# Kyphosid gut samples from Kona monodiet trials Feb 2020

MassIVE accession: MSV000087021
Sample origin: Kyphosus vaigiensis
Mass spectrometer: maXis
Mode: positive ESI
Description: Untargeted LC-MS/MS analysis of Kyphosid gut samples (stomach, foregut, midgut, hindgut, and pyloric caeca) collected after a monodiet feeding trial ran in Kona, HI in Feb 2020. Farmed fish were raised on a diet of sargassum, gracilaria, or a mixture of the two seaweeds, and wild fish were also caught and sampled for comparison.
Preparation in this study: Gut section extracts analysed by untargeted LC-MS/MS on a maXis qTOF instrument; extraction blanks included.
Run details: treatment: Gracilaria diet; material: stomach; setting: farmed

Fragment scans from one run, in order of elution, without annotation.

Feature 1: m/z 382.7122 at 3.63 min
pk 84.0343 52, pk 84.0712 77, pk 86.0868 133, pk 102.0464 72, pk 103.0449 56, pk 110.0637 74, pk 120.0734 999, pk 121.0770 90, pk 127.0796 34, pk 129.0954 134, pk 130.0796 94, pk 136.0700 74, pk 147.1069 111, pk 167.0770 35, pk 183.1085 31, pk 201.1198 68, pk 213.0843 40, pk 215.1358 40, pk 231.0946 132, pk 241.0787 44, pk 249.1211 87, pk 259.0903 128, pk 260.1942 63, pk 277.1168 35

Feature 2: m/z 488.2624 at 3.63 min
pk 84.0341 162, pk 84.0710 232, pk 86.0872 999, pk 102.0465 216, pk 110.0632 276, pk 120.0734 465, pk 129.0957 676, pk 130.0438 216, pk 136.0695 250, pk 143.1120 300, pk 147.0705 184, pk 147.1067 272, pk 155.0760 180, pk 171.1082 297, pk 171.1445 233, pk 173.0880 182, pk 173.1241 208, pk 175.1145 201, pk 183.1089 310, pk 187.1022 214, pk 197.1256 301, pk 199.1766 159, pk 200.1353 314, pk 201.1195 448, pk 213.1199 214, pk 215.1343 591, pk 217.0782 228, pk 217.1314 165, pk 226.1151 235, pk 228.1311 253, pk 229.1156 294, pk 229.1509 164, pk 242.1466 187, pk 243.1315 350, pk 254.1478 203, pk 300.1536 211

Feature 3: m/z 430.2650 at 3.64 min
pk 84.0346 174, pk 84.0712 215, pk 86.0870 999, pk 102.0476 126, pk 110.0631 214, pk 116.0632 258, pk 120.0738 386, pk 129.0961 394, pk 130.0432 495, pk 130.0791 112, pk 136.0696 203, pk 143.1120 695, pk 147.0704 738, pk 147.1070 180, pk 155.0769 110, pk 157.1273 119, pk 159.0858 164, pk 159.1067 137, pk 171.1090 225, pk 173.0862 112, pk 173.1238 426, pk 184.0690 136, pk 187.1029 222, pk 197.1251 199, pk 199.1769 191, pk 201.1195 282, pk 203.0993 237, pk 209.0981 155, pk 213.0831 140, pk 215.1362 158, pk 227.1026 115, pk 229.1149 112, pk 229.1516 531, pk 242.1491 145, pk 243.1322 108, pk 260.1577 230

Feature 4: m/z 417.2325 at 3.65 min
pk 84.0349 108, pk 84.0707 209, pk 86.0869 902, pk 102.0476 117, pk 110.0636 306, pk 120.0733 318, pk 127.0798 133, pk 129.0953 451, pk 130.0431 77, pk 130.0794 106, pk 136.0703 156, pk 142.0807 133, pk 143.1119 324, pk 147.1073 106, pk 157.1284 286, pk 159.1077 199, pk 169.0919 108, pk 171.1078 93, pk 173.1243 201, pk 178.1284 95, pk 183.1081 169, pk 185.0891 117, pk 185.1241 106, pk 187.1038 999, pk 187.1404 97, pk 188.1063 110, pk 189.1186 117, pk 197.1246 81, pk 200.1355 128, pk 201.1196 515, pk 215.0998 169, pk 217.1320 97, pk 223.1520 115, pk 229.1161 265, pk 229.1521 168, pk 247.1132 81

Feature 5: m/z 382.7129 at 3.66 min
pk 84.0344 67, pk 84.0710 180, pk 86.0875 260, pk 102.0464 87, pk 103.0458 93, pk 110.0643 178, pk 120.0739 999, pk 121.0771 94, pk 127.0799 76, pk 129.0956 291, pk 130.0806 132, pk 136.0699 284, pk 143.1138 41, pk 147.1073 135, pk 155.0761 144, pk 156.0738 47, pk 157.0989 39, pk 157.1285 39, pk 159.0736 44, pk 173.1235 72, pk 175.1143 45, pk 178.0833 50, pk 183.1083 45, pk 183.1458 64, pk 199.1042 49, pk 201.1184 71, pk 209.0904 46, pk 213.0835 45, pk 213.1200 40, pk 223.1051 147, pk 229.1515 80, pk 231.0936 85, pk 244.1624 105, pk 249.1218 51, pk 259.0929 63, pk 277.1165 43

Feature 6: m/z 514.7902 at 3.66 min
pk 84.0349 67, pk 86.0872 424, pk 102.0471 69, pk 110.0642 83, pk 120.0736 181, pk 129.0953 285, pk 136.0694 234, pk 143.1122 287, pk 147.1068 74, pk 159.0744 67, pk 159.0864 82, pk 169.0922 74, pk 169.1287 97, pk 171.1081 188, pk 173.1242 111, pk 175.1143 118, pk 181.0926 70, pk 185.0874 84, pk 187.0681 74, pk 187.1035 999, pk 187.1401 79, pk 188.1078 103, pk 197.1245 96, pk 199.1043 96, pk 199.1770 308, pk 200.1359 71, pk 201.1198 121, pk 204.1303 91, pk 213.0840 79, pk 215.1366 159, pk 217.0784 81, pk 227.1726 211, pk 228.1292 80, pk 229.1514 220, pk 284.1224 86, pk 288.1531 165

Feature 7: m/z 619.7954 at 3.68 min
pk 86.0871 176, pk 102.0470 155, pk 136.0688 161, pk 144.0594 153, pk 155.0761 120, pk 157.0923 83, pk 172.0560 791, pk 175.1141 218, pk 185.0512 87, pk 185.0874 136, pk 197.1241 121, pk 198.0833 104, pk 203.1354 104, pk 205.0966 78, pk 215.1352 79, pk 217.0785 207, pk 245.0742 999, pk 246.0783 103, pk 281.1223 106, pk 287.0859 827, pk 288.0887 106, pk 299.1336 142, pk 300.1517 78, pk 331.9534 87, pk 354.1766 83, pk 388.1343 79, pk 393.9698 155, pk 413.9746 118, pk 415.9717 106, pk 416.1290 407, pk 417.1337 86, pk 455.9881 134, pk 475.9934 173, pk 477.9896 273, pk 540.0060 840, pk 558.0169 242

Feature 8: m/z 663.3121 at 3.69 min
pk 86.0872 335, pk 110.0645 122, pk 120.0732 181, pk 129.0956 171, pk 136.0687 215, pk 143.1128 88, pk 145.0540 172, pk 155.0758 224, pk 171.1072 128, pk 173.1232 130, pk 175.1138 358, pk 185.0880 189, pk 201.1190 208, pk 202.0804 196, pk 203.1000 101, pk 212.0990 102, pk 215.1369 96, pk 216.0949 116, pk 228.1343 101, pk 229.1145 104, pk 242.1097 96, pk 245.0786 95, pk 253.0919 136, pk 268.1633 125, pk 285.1194 186, pk 303.1290 122, pk 344.1530 94, pk 361.1801 118, pk 368.1577 170, pk 386.1661 216, pk 393.1776 118, pk 499.1991 111, pk 531.2867 104, pk 628.3406 999, pk 629.3448 357, pk 661.3477 88

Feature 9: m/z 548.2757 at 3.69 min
pk 86.0872 356, pk 102.0467 84, pk 110.0633 276, pk 117.0578 118, pk 120.0734 164, pk 127.0794 90, pk 129.0956 333, pk 136.0694 123, pk 143.1113 104, pk 145.0556 202, pk 147.1077 89, pk 155.0770 184, pk 157.0923 144, pk 171.1094 135, pk 183.1447 238, pk 185.1602 113, pk 187.0681 88, pk 187.1394 264, pk 197.1256 90, pk 201.1199 298, pk 215.1358 226, pk 217.0795 82, pk 228.1309 117, pk 229.1156 145, pk 229.1516 999, pk 230.1543 180, pk 239.1115 157, pk 243.1308 125, pk 244.1270 95, pk 252.1069 141, pk 258.1433 129, pk 259.0903 84, pk 275.1694 96, pk 330.1638 157, pk 353.1565 167, pk 471.2695 94

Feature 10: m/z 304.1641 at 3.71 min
pk 84.0346 35, pk 84.0715 91, pk 86.0868 62, pk 110.0645 99, pk 118.0569 61, pk 120.0735 178, pk 129.0958 75, pk 130.0581 88, pk 130.0790 38, pk 132.0737 124, pk 142.0253 77, pk 144.0738 99, pk 146.0543 405, pk 147.0574 53, pk 147.1079 35, pk 158.0590 31, pk 159.0865 339, pk 170.0551 86, pk 175.1152 42, pk 188.0664 999, pk 189.0691 103, pk 205.0926 69

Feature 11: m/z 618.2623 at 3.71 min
pk 84.0348 92, pk 86.0868 210, pk 102.0469 240, pk 120.0734 76, pk 129.0951 82, pk 136.0689 70, pk 143.1115 67, pk 144.0599 183, pk 155.0754 70, pk 169.1288 69, pk 172.0556 846, pk 173.0595 85, pk 185.0520 110, pk 185.0889 76, pk 197.1242 160, pk 203.1356 119, pk 213.1205 68, pk 215.1352 151, pk 217.0788 249, pk 217.1154 106, pk 229.1151 65, pk 245.0742 994, pk 246.0782 153, pk 287.0860 999, pk 288.0886 119, pk 388.1341 81, pk 393.9697 117, pk 413.9751 72, pk 415.9707 74, pk 416.1292 374, pk 417.1334 73, pk 455.9878 104, pk 475.9930 116, pk 477.9884 223, pk 540.0057 531, pk 558.0154 186

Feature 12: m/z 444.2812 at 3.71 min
pk 84.0709 31, pk 86.0869 288, pk 110.0639 34, pk 120.0736 78, pk 127.0799 111, pk 129.0953 68, pk 131.1115 31, pk 136.0689 38, pk 141.0962 176, pk 155.0759 36, pk 157.1288 37, pk 159.1078 45, pk 169.0922 171, pk 173.1244 34, pk 183.1447 69, pk 185.1601 85, pk 186.1198 429, pk 187.1208 42, pk 197.1242 57, pk 199.1766 61, pk 201.1191 40, pk 214.1152 46, pk 215.1354 58, pk 227.1722 34, pk 228.1322 35, pk 229.1519 999, pk 230.1546 129, pk 242.1464 42

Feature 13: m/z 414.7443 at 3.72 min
pk 84.0711 377, pk 86.0868 650, pk 102.0464 107, pk 110.0630 249, pk 116.0634 183, pk 120.0737 830, pk 121.0772 94, pk 127.0803 101, pk 129.0953 601, pk 136.0697 273, pk 141.0968 139, pk 143.1118 212, pk 147.1077 104, pk 155.0752 144, pk 159.0860 170, pk 159.1072 233, pk 162.0858 122, pk 169.1285 202, pk 171.1080 146, pk 171.1440 303, pk 183.1091 118, pk 183.1455 109, pk 184.0693 425, pk 187.1037 999, pk 187.1393 203, pk 197.1248 123, pk 197.1613 133, pk 199.1402 221, pk 201.1198 292, pk 207.1096 546, pk 214.1882 97, pk 215.1352 152, pk 229.1151 145, pk 229.1519 487, pk 240.1316 93, pk 357.2134 105

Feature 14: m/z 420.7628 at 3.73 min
pk 84.0706 235, pk 86.0869 994, pk 110.0631 170, pk 113.0992 110, pk 116.0635 116, pk 120.0735 903, pk 127.0800 168, pk 129.0958 442, pk 130.0579 142, pk 130.0790 255, pk 132.0747 135, pk 136.0694 272, pk 141.0961 508, pk 147.1071 347, pk 155.0764 809, pk 159.0860 874, pk 169.1289 840, pk 175.1047 160, pk 187.0676 233, pk 197.1245 506, pk 199.1765 512, pk 201.1187 148, pk 215.1357 145, pk 217.1299 327, pk 218.1472 222, pk 245.1258 259, pk 256.1268 208, pk 272.1599 512, pk 284.1222 999, pk 285.1263 171, pk 289.1175 226, pk 300.1541 168, pk 307.6773 149, pk 331.2334 118, pk 369.2134 147, pk 397.2072 244

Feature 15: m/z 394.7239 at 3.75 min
pk 84.0346 253, pk 84.0709 147, pk 86.0872 417, pk 102.0468 291, pk 104.0452 119, pk 110.0634 234, pk 116.0638 101, pk 120.0737 999, pk 129.0591 184, pk 129.0956 247, pk 136.0689 415, pk 141.0615 104, pk 141.0964 215, pk 143.1116 222, pk 147.1060 123, pk 152.0289 206, pk 158.0878 207, pk 166.0814 474, pk 169.0570 198, pk 169.0922 136, pk 170.0582 97, pk 175.1152 221, pk 183.1450 106, pk 184.0685 142, pk 186.0830 249, pk 188.0694 181, pk 197.1251 164, pk 201.1190 489, pk 229.1157 137, pk 229.1521 170, pk 231.1079 229, pk 233.0930 110, pk 243.1328 119, pk 277.1166 223, pk 305.1585 136, pk 393.2197 146

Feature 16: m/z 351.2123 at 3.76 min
pk 84.0347 174, pk 84.0710 429, pk 86.0870 982, pk 88.0303 85, pk 96.0717 82, pk 110.0630 503, pk 114.0830 111, pk 116.0636 121, pk 120.0738 999, pk 124.0794 165, pk 127.0790 140, pk 129.0957 618, pk 130.0795 451, pk 136.0686 124, pk 138.0856 177, pk 141.0961 517, pk 147.1065 449, pk 156.0961 401, pk 159.0863 83, pk 159.1071 363, pk 166.0811 132, pk 169.0931 162, pk 183.1084 392, pk 184.0964 91, pk 186.1196 395, pk 187.1031 95, pk 199.1774 88, pk 201.1203 982, pk 202.1229 139, pk 211.1047 196, pk 223.1521 97, pk 226.1157 115, pk 228.1322 410, pk 246.1777 225, pk 253.0929 90, pk 343.1962 107

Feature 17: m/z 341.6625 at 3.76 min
pk 84.0340 77, pk 84.0708 220, pk 86.0868 271, pk 87.0454 51, pk 103.0460 71, pk 110.0632 109, pk 116.0630 177, pk 120.0739 999, pk 121.0768 112, pk 129.0961 223, pk 130.0584 256, pk 130.0801 173, pk 131.0631 44, pk 132.0740 146, pk 136.0703 64, pk 142.0576 54, pk 144.0753 260, pk 145.0817 47, pk 147.1066 178, pk 156.0728 61, pk 158.0552 62, pk 159.0866 636, pk 160.0901 83, pk 162.0860 224, pk 167.0783 60, pk 170.0551 136, pk 175.0824 97, pk 199.1757 71, pk 202.0824 83, pk 207.1095 371, pk 208.1123 46, pk 209.0902 46, pk 212.0995 114, pk 235.1124 44, pk 262.1382 142, pk 285.0857 63

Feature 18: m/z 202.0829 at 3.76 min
pk 84.0714 128, pk 110.0643 67, pk 115.0456 170, pk 116.0522 60, pk 117.0499 186, pk 118.0571 39, pk 120.0732 76, pk 129.0982 38, pk 132.0748 73, pk 142.0591 328, pk 143.0669 574, pk 144.0381 584, pk 144.0695 101, pk 145.0460 652, pk 146.0499 47, pk 160.0699 999, pk 161.0769 37, pk 170.0569 132

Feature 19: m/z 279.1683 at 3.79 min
pk 84.0344 45, pk 84.0715 102, pk 86.0869 999, pk 87.0901 77, pk 103.0469 34, pk 110.0640 91, pk 112.0768 32, pk 120.0734 627, pk 121.0748 65, pk 129.0952 79, pk 130.0594 36, pk 130.0819 34, pk 131.0419 33, pk 136.0717 57, pk 159.0854 35, pk 166.0806 112, pk 170.0563 55

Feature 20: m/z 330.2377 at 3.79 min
pk 84.0708 44, pk 86.0871 569, pk 110.0637 91, pk 120.0740 76, pk 128.1001 156, pk 129.0964 76, pk 132.0048 35, pk 132.0939 51, pk 143.1133 31, pk 159.0861 31, pk 170.0555 33, pk 171.1446 227, pk 173.1238 999, pk 174.1272 41, pk 175.1166 31, pk 185.1595 57, pk 201.1197 55, pk 229.1515 72

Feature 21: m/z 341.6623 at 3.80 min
pk 84.0350 153, pk 84.0709 285, pk 86.0871 849, pk 110.0635 401, pk 116.0632 384, pk 120.0738 999, pk 121.0781 82, pk 129.0962 371, pk 130.0449 306, pk 130.0572 328, pk 130.0802 193, pk 132.0745 147, pk 136.0696 204, pk 141.0965 97, pk 144.0750 193, pk 147.0722 175, pk 147.1066 168, pk 157.0945 84, pk 158.0542 86, pk 159.0871 458, pk 162.0862 207, pk 167.0767 349, pk 170.0551 113, pk 173.1234 128, pk 175.0834 91, pk 183.1462 90, pk 184.1051 184, pk 185.1599 135, pk 195.0783 94, pk 199.1779 173, pk 207.1094 298, pk 212.1002 486, pk 235.1169 87, pk 262.1375 172, pk 280.1641 92, pk 288.1692 82

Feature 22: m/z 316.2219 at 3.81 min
pk 84.0714 83, pk 86.0869 999, pk 87.0902 51, pk 110.0637 53, pk 120.0736 216, pk 129.0955 95, pk 130.0792 72, pk 132.0955 66, pk 147.1073 60, pk 157.1284 686, pk 158.1306 53, pk 262.1372 54

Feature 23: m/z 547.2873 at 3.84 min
pk 86.0869 877, pk 116.0629 103, pk 120.0735 553, pk 129.0955 376, pk 136.0695 329, pk 141.0964 215, pk 155.0763 97, pk 157.0924 119, pk 158.0880 130, pk 159.0862 111, pk 169.0924 473, pk 169.1290 108, pk 171.1081 136, pk 173.1242 123, pk 175.1143 501, pk 181.0938 121, pk 185.0876 97, pk 187.1397 125, pk 197.1239 136, pk 199.1037 159, pk 199.1771 999, pk 200.1790 143, pk 201.1204 307, pk 215.1356 200, pk 227.1726 603, pk 228.1758 93, pk 229.1168 96, pk 229.1522 112, pk 270.1433 139, pk 285.1559 124, pk 287.1332 113, pk 300.1362 127, pk 383.6808 228, pk 384.1811 106, pk 450.1978 99, pk 467.2248 134

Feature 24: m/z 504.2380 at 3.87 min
pk 84.0351 91, pk 86.0869 308, pk 102.0470 73, pk 110.0641 100, pk 118.0788 64, pk 120.0735 230, pk 129.0597 73, pk 129.0957 216, pk 136.0689 291, pk 143.1123 92, pk 159.0864 371, pk 173.1243 165, pk 178.0800 77, pk 183.1093 141, pk 185.0886 106, pk 186.0848 96, pk 187.1021 67, pk 187.1401 67, pk 197.1245 71, pk 201.1209 106, pk 213.0846 208, pk 215.1360 126, pk 223.1047 999, pk 224.1072 139, pk 227.1010 66, pk 228.1310 62, pk 229.1158 168, pk 233.1630 69, pk 243.1300 61, pk 251.1007 309, pk 269.1213 92, pk 270.1073 114, pk 287.1339 96, pk 289.1166 94, pk 380.1449 198, pk 398.1671 80

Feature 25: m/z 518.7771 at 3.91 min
pk 84.0705 179, pk 86.0871 994, pk 102.0469 172, pk 110.0635 155, pk 116.0632 164, pk 120.0737 261, pk 129.0955 523, pk 130.0572 159, pk 136.0693 999, pk 141.0964 651, pk 143.1112 162, pk 147.1076 185, pk 157.1278 187, pk 159.0855 658, pk 169.1289 152, pk 170.0555 189, pk 171.1089 179, pk 173.1236 264, pk 185.1244 161, pk 187.0691 163, pk 187.1037 168, pk 193.0935 410, pk 197.1253 160, pk 201.1196 363, pk 215.1355 220, pk 221.0886 553, pk 229.1151 147, pk 229.1527 190, pk 243.1304 180, pk 257.1602 165, pk 258.1418 273, pk 265.1152 149, pk 272.1660 334, pk 292.1284 222, pk 293.1121 167, pk 350.1349 173

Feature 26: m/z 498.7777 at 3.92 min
pk 84.0350 225, pk 86.0870 776, pk 89.0618 128, pk 101.0631 175, pk 104.0447 168, pk 120.0735 289, pk 129.0957 408, pk 130.0434 947, pk 136.0687 178, pk 147.0710 896, pk 157.1281 270, pk 166.0457 178, pk 167.0771 234, pk 169.1288 217, pk 173.1237 183, pk 183.0722 251, pk 183.1446 132, pk 184.1042 227, pk 185.1233 173, pk 186.1209 160, pk 187.1049 151, pk 197.1253 184, pk 200.0997 365, pk 200.1354 134, pk 212.0997 999, pk 214.1153 289, pk 229.1511 136, pk 243.1072 163, pk 260.1580 210, pk 272.1592 131, pk 280.1644 227, pk 297.1540 281, pk 325.1500 233, pk 325.1851 334, pk 385.2189 130, pk 471.2555 162

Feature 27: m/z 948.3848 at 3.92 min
pk 88.0303 66, pk 102.0465 157, pk 158.0395 161, pk 217.0788 153, pk 241.0795 80, pk 245.0745 859, pk 246.0787 92, pk 259.0909 199, pk 273.0701 709, pk 274.0735 73, pk 328.1129 90, pk 356.1081 219, pk 374.1190 446, pk 375.1217 92, pk 384.1055 133, pk 402.1141 999, pk 403.1183 212, pk 513.1458 126, pk 531.1575 880, pk 532.1597 207, pk 600.1783 210, pk 618.1891 204, pk 683.2166 404, pk 684.2191 122, pk 701.2260 418, pk 702.2294 141, pk 772.2630 785, pk 773.2659 275, pk 774.2692 70, pk 790.2717 199, pk 791.2766 70, pk 894.3439 761, pk 895.3476 355, pk 896.3444 161, pk 903.3563 193, pk 904.3616 87

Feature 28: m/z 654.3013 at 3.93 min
pk 86.0867 397, pk 102.0473 152, pk 110.0629 141, pk 120.0737 399, pk 129.0956 292, pk 136.0702 287, pk 143.1117 999, pk 144.1144 112, pk 147.1064 181, pk 155.0761 184, pk 159.0860 272, pk 169.1301 113, pk 171.1078 717, pk 173.1240 193, pk 185.0889 113, pk 197.1250 125, pk 199.1033 128, pk 201.1210 435, pk 213.0858 136, pk 214.1153 132, pk 215.1366 220, pk 216.0956 213, pk 217.0761 137, pk 226.1146 177, pk 228.1293 141, pk 229.1143 209, pk 229.1525 214, pk 243.1323 127, pk 244.0898 113, pk 258.1421 147, pk 270.1805 133, pk 276.1537 129, pk 407.1974 141, pk 457.2752 135, pk 637.2495 185, pk 651.3428 133

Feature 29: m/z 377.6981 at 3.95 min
pk 84.0347 63, pk 84.0715 75, pk 86.0869 510, pk 87.0899 61, pk 101.0630 41, pk 110.0636 630, pk 111.0665 68, pk 116.0629 124, pk 120.0738 442, pk 121.0762 53, pk 129.0963 152, pk 130.0807 88, pk 136.0696 70, pk 138.0596 67, pk 142.1177 46, pk 143.1119 65, pk 147.1058 64, pk 155.0755 85, pk 156.0733 68, pk 159.0870 41, pk 166.0825 76, pk 169.1301 41, pk 175.1161 57, pk 178.1298 632, pk 179.1339 51, pk 187.1056 43, pk 187.1416 201, pk 199.1769 68, pk 201.1208 47, pk 206.1235 63, pk 215.1353 52, pk 223.1525 999, pk 224.1553 128, pk 251.1473 386, pk 252.1535 59, pk 263.1375 149

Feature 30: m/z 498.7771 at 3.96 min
pk 84.0346 272, pk 84.0714 292, pk 86.0872 999, pk 102.0465 266, pk 110.0634 194, pk 116.0635 201, pk 120.0736 907, pk 129.0955 909, pk 130.0444 291, pk 130.0797 193, pk 136.0698 424, pk 143.1126 267, pk 147.0704 427, pk 155.0765 185, pk 159.0854 253, pk 169.1293 289, pk 171.1080 255, pk 173.0881 164, pk 173.1234 404, pk 183.1082 153, pk 183.1458 205, pk 185.0872 176, pk 185.1608 271, pk 186.1212 179, pk 187.1026 273, pk 187.1407 153, pk 197.1246 368, pk 201.1201 560, pk 211.1410 184, pk 212.1008 312, pk 213.0842 161, pk 213.1210 177, pk 215.1348 246, pk 229.1519 497, pk 243.1334 163, pk 272.1574 204

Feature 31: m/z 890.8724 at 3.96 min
pk 102.0463 396, pk 129.0946 130, pk 130.0434 212, pk 158.0393 483, pk 169.0936 159, pk 187.1391 152, pk 215.1355 247, pk 231.0959 129, pk 241.0789 264, pk 259.0903 578, pk 277.1174 178, pk 287.0869 827, pk 288.0891 130, pk 295.1276 152, pk 298.1382 221, pk 300.1182 113, pk 316.1856 119, pk 328.1128 173, pk 329.1437 173, pk 400.2171 151, pk 416.1292 748, pk 417.1324 135, pk 428.2098 172, pk 463.2199 999, pk 464.2201 263, pk 485.1505 313, pk 503.1631 231, pk 568.1882 552, pk 569.1931 184, pk 586.1981 430, pk 587.2007 126, pk 657.2359 815, pk 658.2383 227, pk 675.2466 304, pk 676.2490 110, pk 788.3278 198

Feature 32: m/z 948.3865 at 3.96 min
pk 102.0476 245, pk 158.0390 250, pk 159.0866 145, pk 215.1348 144, pk 217.0784 145, pk 228.1333 262, pk 229.1537 189, pk 245.0746 966, pk 259.0890 256, pk 273.0698 595, pk 299.1702 143, pk 374.1203 515, pk 384.1016 170, pk 402.1136 999, pk 403.1174 232, pk 428.2100 155, pk 513.1496 180, pk 531.1567 913, pk 532.1596 174, pk 600.1766 197, pk 618.1905 189, pk 683.2146 352, pk 699.3193 143, pk 701.2245 365, pk 716.3423 210, pk 717.3400 190, pk 772.2625 530, pk 773.2640 245, pk 790.2730 182, pk 894.3446 723, pk 895.3472 321, pk 896.3510 209, pk 903.3540 204, pk 944.4788 203, pk 945.4854 248, pk 946.4953 218

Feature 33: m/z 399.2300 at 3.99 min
pk 84.0356 104, pk 84.0711 199, pk 86.0867 999, pk 110.0635 226, pk 115.0432 60, pk 116.0632 433, pk 120.0738 270, pk 127.0799 390, pk 129.0956 279, pk 130.0432 206, pk 132.0958 97, pk 136.0698 188, pk 143.1123 722, pk 147.0711 134, pk 155.0756 558, pk 159.0865 79, pk 167.0767 115, pk 171.1086 291, pk 173.0887 85, pk 173.1247 64, pk 183.1101 62, pk 183.1448 97, pk 184.0692 101, pk 184.1033 67, pk 185.1602 359, pk 186.1191 78, pk 187.1057 89, pk 189.1187 65, pk 200.1360 62, pk 201.1200 71, pk 212.0993 318, pk 214.1143 76, pk 228.1309 65, pk 229.1520 790, pk 230.1556 77, pk 325.1884 87

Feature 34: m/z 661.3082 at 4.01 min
pk 86.0867 699, pk 120.0735 310, pk 129.0959 377, pk 130.0589 78, pk 136.0694 121, pk 143.1120 999, pk 147.1068 188, pk 159.0868 299, pk 171.1079 434, pk 173.1239 87, pk 183.1456 83, pk 187.1035 116, pk 187.1395 216, pk 197.1255 124, pk 199.1776 90, pk 201.1199 192, pk 212.0992 123, pk 215.1358 222, pk 216.0950 162, pk 217.0820 83, pk 229.1151 159, pk 229.1499 104, pk 258.1431 148, pk 273.1301 112, pk 276.1534 139, pk 284.1958 165, pk 301.1265 99, pk 319.1603 102, pk 331.1731 108, pk 385.2419 91, pk 407.1973 133, pk 417.1400 112, pk 434.2027 266, pk 435.2060 90, pk 522.2225 161, pk 637.2518 133

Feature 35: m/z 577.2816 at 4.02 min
pk 84.0717 106, pk 86.0868 999, pk 102.0481 124, pk 110.0635 282, pk 120.0735 485, pk 129.0962 356, pk 130.0798 161, pk 136.0701 149, pk 147.1072 267, pk 159.0862 157, pk 171.1083 211, pk 173.1248 154, pk 183.1088 125, pk 185.1602 298, pk 187.1398 223, pk 199.1771 122, pk 200.1368 108, pk 201.1187 168, pk 213.1560 181, pk 215.1368 158, pk 217.1175 111, pk 227.1016 154, pk 229.1145 118, pk 229.1509 124, pk 230.0746 177, pk 243.1316 148, pk 251.1183 112, pk 260.1944 146, pk 261.0877 106, pk 263.1365 174, pk 279.1291 146, pk 287.0956 194, pk 330.1651 156, pk 347.2275 253, pk 364.1994 116, pk 476.2694 182

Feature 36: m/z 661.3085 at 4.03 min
pk 84.0712 123, pk 86.0869 997, pk 102.0464 114, pk 120.0736 385, pk 129.0955 490, pk 130.0582 117, pk 136.0698 256, pk 143.1121 999, pk 147.1075 149, pk 155.0758 178, pk 159.0864 307, pk 169.0916 114, pk 169.1289 149, pk 171.1083 568, pk 173.1235 124, pk 183.1075 119, pk 183.1447 119, pk 187.1396 188, pk 197.1237 142, pk 200.1371 122, pk 201.1192 250, pk 212.0990 140, pk 215.1353 369, pk 216.0954 166, pk 229.1150 148, pk 229.1519 151, pk 258.1417 150, pk 263.1388 120, pk 276.1547 128, pk 284.1933 118, pk 319.1593 140, pk 407.1968 155, pk 417.1404 135, pk 434.2032 331, pk 522.2242 115, pk 637.2482 199

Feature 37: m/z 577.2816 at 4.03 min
pk 86.0871 999, pk 102.0479 185, pk 110.0636 337, pk 120.0734 675, pk 129.0952 394, pk 136.0694 256, pk 143.1115 153, pk 147.1074 215, pk 156.0717 123, pk 157.1282 134, pk 159.0878 155, pk 171.1084 264, pk 173.1240 269, pk 183.1088 133, pk 185.0892 125, pk 185.1597 459, pk 187.1039 159, pk 187.1398 227, pk 201.1200 284, pk 213.0846 260, pk 213.1570 283, pk 215.1369 201, pk 217.0796 120, pk 227.0990 140, pk 229.1163 148, pk 229.1510 155, pk 230.0746 172, pk 235.1089 164, pk 260.1957 127, pk 261.0887 148, pk 262.1148 122, pk 263.1351 178, pk 330.1665 321, pk 347.2258 177, pk 364.1957 146, pk 476.2714 125

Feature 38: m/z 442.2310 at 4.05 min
pk 84.0718 121, pk 86.0870 717, pk 102.0469 59, pk 110.0638 102, pk 116.0636 215, pk 120.0734 999, pk 121.0786 68, pk 129.0959 347, pk 136.0691 169, pk 143.1134 84, pk 145.0540 52, pk 169.1277 84, pk 173.1242 88, pk 183.1455 156, pk 184.0679 128, pk 185.1600 311, pk 187.1401 356, pk 188.0676 74, pk 197.1248 317, pk 199.1769 134, pk 201.1207 81, pk 205.0932 54, pk 209.0909 77, pk 211.1416 55, pk 213.1571 128, pk 215.1365 182, pk 226.1159 115, pk 227.1003 55, pk 227.1706 95, pk 229.1520 851, pk 230.1248 72, pk 230.1534 153, pk 233.1622 83, pk 244.1243 73, pk 326.2049 87, pk 359.1556 56

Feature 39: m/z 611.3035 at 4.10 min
pk 86.0873 766, pk 110.0629 177, pk 120.0735 511, pk 129.0950 320, pk 136.0693 401, pk 141.0955 408, pk 143.1113 557, pk 147.1073 185, pk 159.0856 160, pk 169.0927 398, pk 169.1283 152, pk 171.1072 189, pk 184.0702 338, pk 187.1021 247, pk 187.1398 207, pk 197.1247 205, pk 201.1187 292, pk 213.0829 285, pk 215.1351 271, pk 223.1051 999, pk 224.1069 180, pk 229.1508 362, pk 243.1312 175, pk 251.0996 589, pk 254.1464 144, pk 262.1384 263, pk 270.1066 176, pk 287.1333 283, pk 370.1705 146, pk 375.2244 162, pk 380.1445 474, pk 397.2101 155, pk 398.1671 496, pk 497.2313 187, pk 524.7688 497, pk 525.2700 284

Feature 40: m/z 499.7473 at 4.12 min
pk 84.0711 62, pk 86.0869 578, pk 110.0637 68, pk 120.0731 145, pk 129.0961 117, pk 130.0792 101, pk 136.0697 613, pk 137.0726 61, pk 141.0955 86, pk 143.1117 51, pk 147.1074 126, pk 156.0971 140, pk 159.0718 181, pk 171.0727 62, pk 171.1079 50, pk 173.1239 95, pk 183.1091 77, pk 185.1606 85, pk 189.0828 85, pk 201.1196 999, pk 202.1230 123, pk 213.1559 43, pk 217.0787 229, pk 229.1151 102, pk 229.1516 65, pk 231.1680 157, pk 244.1622 84, pk 249.1564 49, pk 251.1002 98, pk 272.1588 289, pk 278.1508 160, pk 279.0964 71, pk 380.1447 173, pk 381.1508 43, pk 391.2365 55, pk 413.1493 42
